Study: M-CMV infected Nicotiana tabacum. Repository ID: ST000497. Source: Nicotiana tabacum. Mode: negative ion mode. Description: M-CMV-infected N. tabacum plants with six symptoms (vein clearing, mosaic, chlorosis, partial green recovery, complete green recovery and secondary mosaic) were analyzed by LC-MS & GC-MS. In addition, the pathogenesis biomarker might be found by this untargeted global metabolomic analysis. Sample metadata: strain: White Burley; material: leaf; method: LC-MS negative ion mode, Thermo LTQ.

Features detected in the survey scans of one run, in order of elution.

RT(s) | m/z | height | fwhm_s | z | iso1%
341 | 286.6 | 1.4e3 | 3 | - | -
341 | 228.5 | 1.3e3 | 5 | - | -
341 | 692.8 | 1.0e3 | 3 | - | -
341 | 723.1 | 2.7e3 | 3 | - | -
341 | 162.2 | 1.4e3 | 6 | - | -
342 | 883.6 | 3.9e3 | 8 | 1 | 73
342 | 579.6 | 3.5e3 | 3 | - | -
342 | 969.3 | 2.9e3 | 3 | - | -
342 | 555.6 | 2.6e3 | 5 | - | -
342 | 818.8 | 2.5e3 | 4 | - | -
342 | 754.0 | 2.4e3 | 4 | - | -
342 | 596.4 | 2.0e3 | 5 | - | -
342 | 605.1 | 1.8e3 | 4 | - | -
342 | 182.2 | 1.7e3 | 3 | - | -
342 | 94.0 | 1.5e3 | 8 | - | -
342 | 965.8 | 1.3e3 | 3 | - | -
342 | 821.3 | 4.7e3 | 4 | - | -
342 | 810.5 | 4.1e3 | 2 | - | -
342 | 795.6 | 3.7e3 | 6 | - | -
342 | 415.4 | 3.4e3 | 3 | - | -
342 | 270.4 | 2.6e3 | 3 | - | -
342 | 710.8 | 2.2e3 | 7 | - | -
342 | 294.3 | 1.8e3 | 2 | - | -
342 | 724.9 | 1.8e3 | 3 | - | -
342 | 841.7 | 1.5e3 | 4 | - | -
343 | 648.8 | 3.6e3 | 5 | - | -
343 | 715.1 | 3.4e3 | 3 | - | -
343 | 662.8 | 3.0e3 | 1 | - | -
343 | 489.5 | 2.2e3 | 2 | - | -
343 | 507.6 | 1.9e3 | 1 | - | -
343 | 591.7 | 1.5e3 | 4 | - | -
343 | 680.7 | 1.4e3 | 4 | - | -
343 | 201.3 | 1.3e3 | 2 | - | -
343 | 189.1 | 1.3e3 | 6 | - | -
343 | 970.7 | 3.0e3 | 2 | - | -
343 | 835.5 | 2.9e3 | 6 | - | -
343 | 361.5 | 2.5e3 | 5 | - | -
343 | 963.5 | 2.3e3 | 8 | - | -
343 | 657.6 | 1.7e3 | 3 | - | -
343 | 672.9 | 1.2e3 | 3 | - | -
344 | 805.6 | 5.3e3 | 3 | - | -
344 | 601.6 | 4.7e3 | 5 | - | -
344 | 416.4 | 4.4e3 | 3 | - | -
344 | 836.3 | 4.0e3 | 5 | 1 | 82
344 | 655.7 | 3.4e3 | 3 | - | -
344 | 945.7 | 2.8e3 | 4 | - | -
344 | 911.6 | 2.8e3 | 10 | - | -
344 | 814.5 | 2.5e3 | 4 | - | -
344 | 690.7 | 2.3e3 | 4 | - | -
344 | 933.9 | 1.8e3 | 3 | - | -
344 | 136.2 | 1.8e3 | 5 | - | -
344 | 88.0 | 1.3e3 | 5 | - | -
344 | 627.5 | 4.7e3 | 5 | - | -
344 | 795.2 | 3.7e3 | 2 | - | -
344 | 788.7 | 3.3e3 | 3 | - | -
344 | 363.3 | 3.1e3 | 2 | - | -
344 | 957.3 | 3.0e3 | 3 | - | -
344 | 593.5 | 3.0e3 | 6 | - | -
344 | 589.6 | 2.0e3 | 5 | - | -
344 | 491.4 | 1.9e3 | 4 | - | -
344 | 215.3 | 1.4e3 | 3 | - | -
344 | 783.4 | 1.3e3 | 4 | - | -
344 | 725.7 | 5.3e3 | 5 | - | -
344 | 943.0 | 3.4e3 | 6 | - | -
344 | 535.5 | 2.3e3 | 2 | - | -
344 | 892.9 | 2.0e3 | 3 | - | -
344 | 933.2 | 1.7e3 | 4 | - | -
344 | 506.7 | 1.4e3 | 9 | - | -
344 | 451.5 | 1.1e3 | 3 | - | -
345 | 855.0 | 5.2e3 | 1 | 1 | 84
345 | 383.4 | 2.6e3 | 5 | - | -
345 | 392.5 | 2.3e3 | 5 | - | -
345 | 388.6 | 2.1e3 | 2 | - | -
345 | 190.5 | 1.3e3 | 2 | - | -
345 | 439.6 | 1.2e3 | 4 | - | -
345 | 233.3 | 3.9e3 | 7 | - | -
345 | 538.7 | 3.4e3 | 3 | - | -
345 | 368.3 | 2.6e3 | 3 | - | -
345 | 614.7 | 2.4e3 | 5 | - | -
345 | 852.7 | 2.1e3 | 7 | - | -
345 | 972.7 | 1.5e3 | 5 | - | -
346 | 539.5 | 4.9e3 | 2 | 1 | 37
346 | 908.8 | 3.8e3 | 5 | - | -
346 | 308.5 | 3.8e3 | 3 | - | -
346 | 633.5 | 3.7e3 | 2 | - | -
346 | 367.3 | 3.4e3 | 4 | - | -
346 | 550.5 | 3.3e3 | 2 | - | -
346 | 481.5 | 3.3e3 | 4 | - | -
346 | 813.7 | 3.2e3 | 13 | 1 | 82
346 | 822.4 | 2.8e3 | 7 | - | -
346 | 229.1 | 2.0e3 | 5 | - | -
346 | 226.3 | 1.7e3 | 5 | - | -
346 | 408.4 | 1.7e3 | 2 | - | -
346 | 234.3 | 1.3e3 | 3 | - | -
346 | 769.7 | 3.9e3 | 2 | - | -
346 | 839.8 | 3.1e3 | 3 | - | -
346 | 757.4 | 2.9e3 | 7 | - | -
346 | 802.6 | 2.1e3 | 2 | - | -
346 | 628.7 | 2.0e3 | 5 | - | -
346 | 231.3 | 1.2e3 | 4 | - | -
347 | 994.0 | 5.5e3 | 3 | - | -
347 | 803.7 | 3.7e3 | 13 | - | -
347 | 901.4 | 3.6e3 | 6 | - | -
347 | 795.6 | 3.0e3 | 7 | - | -
347 | 315.3 | 1.9e3 | 6 | - | -
347 | 419.6 | 3.2e3 | 5 | - | -
347 | 608.6 | 3.2e3 | 4 | - | -
347 | 425.5 | 2.6e3 | 10 | - | -
347 | 691.5 | 2.0e3 | 2 | - | -
347 | 677.8 | 1.8e3 | 4 | - | -
347 | 971.4 | 1.7e3 | 6 | - | -
347 | 170.2 | 1.5e3 | 19 | - | -
347 | 591.2 | 1.2e3 | 4 | - | -
347 | 968.5 | 1.1e3 | 4 | - | -
347 | 264.3 | 7.9e2 | 3 | - | -
347 | 429.3 | 5.6e3 | 3 | - | -
347 | 876.7 | 4.0e3 | 14 | - | -
347 | 707.6 | 3.8e3 | 7 | - | -
347 | 927.5 | 3.3e3 | 6 | 1 | 39
347 | 942.7 | 2.9e3 | 4 | - | -
347 | 682.7 | 2.5e3 | 9 | - | -
347 | 343.4 | 2.3e3 | 3 | - | -
347 | 545.5 | 2.2e3 | 5 | - | -
347 | 626.7 | 1.3e3 | 4 | - | -
347 | 181.1 | 1.3e3 | 5 | - | -
348 | 621.8 | 4.5e3 | 6 | - | -
348 | 953.2 | 4.5e3 | 4 | - | -
348 | 350.5 | 4.5e3 | 3 | - | -
348 | 724.6 | 4.1e3 | 8 | - | -
348 | 411.9 | 4.1e3 | 3 | - | -
348 | 613.4 | 2.8e3 | 7 | - | -
348 | 797.6 | 2.5e3 | 9 | - | -
348 | 407.4 | 2.2e3 | 4 | - | -
348 | 995.2 | 2.2e3 | 3 | - | -
348 | 983.4 | 2.0e3 | 4 | - | -
348 | 383.7 | 1.9e3 | 4 | - | -
348 | 259.4 | 1.6e3 | 3 | - | -
348 | 592.5 | 1.5e3 | 4 | - | -
348 | 842.4 | 5.4e3 | 4 | - | -
348 | 423.5 | 5.1e3 | 8 | - | -
348 | 478.5 | 3.2e3 | 2 | - | -
348 | 955.1 | 2.5e3 | 2 | - | -
348 | 379.5 | 2.1e3 | 5 | - | -
348 | 908.3 | 2.1e3 | 3 | - | -
348 | 462.4 | 1.1e3 | 4 | - | -
349 | 666.7 | 4.2e3 | 10 | - | -
349 | 705.2 | 2.9e3 | 6 | - | -
349 | 851.6 | 2.8e3 | 6 | - | -
349 | 479.6 | 2.7e3 | 4 | - | -
349 | 825.7 | 1.9e3 | 4 | - | -
349 | 434.5 | 1.8e3 | 7 | - | -
349 | 551.8 | 1.6e3 | 3 | - | -
349 | 986.9 | 3.9e3 | 2 | - | -
349 | 931.0 | 3.7e3 | 2 | - | -
349 | 553.5 | 3.5e3 | 3 | - | -
349 | 369.4 | 3.2e3 | 3 | - | -
349 | 535.4 | 2.5e3 | 3 | - | -
349 | 965.4 | 2.4e3 | 6 | - | -
349 | 104.1 | 2.3e3 | 5 | - | -
349 | 370.7 | 2.2e3 | 6 | - | -
349 | 351.5 | 1.9e3 | 5 | - | -
349 | 493.5 | 1.9e3 | 7 | - | -
349 | 480.5 | 1.8e3 | 8 | - | -
349 | 798.8 | 1.7e3 | 6 | - | -
349 | 265.4 | 1.7e3 | 10 | - | -
349 | 625.8 | 1.5e3 | 4 | - | -
349 | 929.4 | 1.4e3 | 4 | - | -
349 | 556.9 | 1.3e3 | 4 | - | -
349 | 148.1 | 1.3e3 | 20 | - | -
350 | 856.9 | 5.2e3 | 8 | - | -
350 | 658.7 | 5.1e3 | 3 | - | -
350 | 821.7 | 4.9e3 | 5 | 1 | 76
350 | 787.8 | 4.1e3 | 2 | - | -
350 | 913.5 | 3.4e3 | 3 | 1 | 46
350 | 420.5 | 3.3e3 | 6 | - | -
350 | 986.4 | 3.3e3 | 2 | - | -
350 | 451.4 | 2.8e3 | 2 | - | -
350 | 820.9 | 2.4e3 | 2 | - | -
350 | 776.2 | 2.3e3 | 4 | - | -
350 | 649.9 | 1.6e3 | 5 | - | -
350 | 902.9 | 1.4e3 | 2 | - | -
350 | 200.3 | 1.3e3 | 5 | - | -
350 | 391.3 | 1.3e3 | 7 | - | -
350 | 573.3 | 1.2e3 | 4 | - | -
350 | 667.7 | 4.9e3 | 6 | - | -
350 | 818.9 | 4.1e3 | 5 | - | -
350 | 153.1 | 3.1e3 | 3 | - | -
350 | 815.5 | 3.0e3 | 6 | - | -
350 | 662.8 | 2.9e3 | 11 | - | -
350 | 705.8 | 2.8e3 | 5 | - | -
350 | 691.9 | 2.7e3 | 2 | - | -
350 | 890.4 | 2.6e3 | 4 | - | -
350 | 698.5 | 2.3e3 | 6 | - | -
350 | 956.4 | 2.3e3 | 2 | - | -
350 | 354.7 | 3.8e3 | 5 | - | -
350 | 341.6 | 3.7e3 | 2 | - | -
350 | 692.8 | 2.9e3 | 8 | - | -
350 | 885.7 | 2.8e3 | 3 | - | -
350 | 477.6 | 2.5e3 | 7 | - | -
350 | 823.6 | 2.4e3 | 17 | - | -
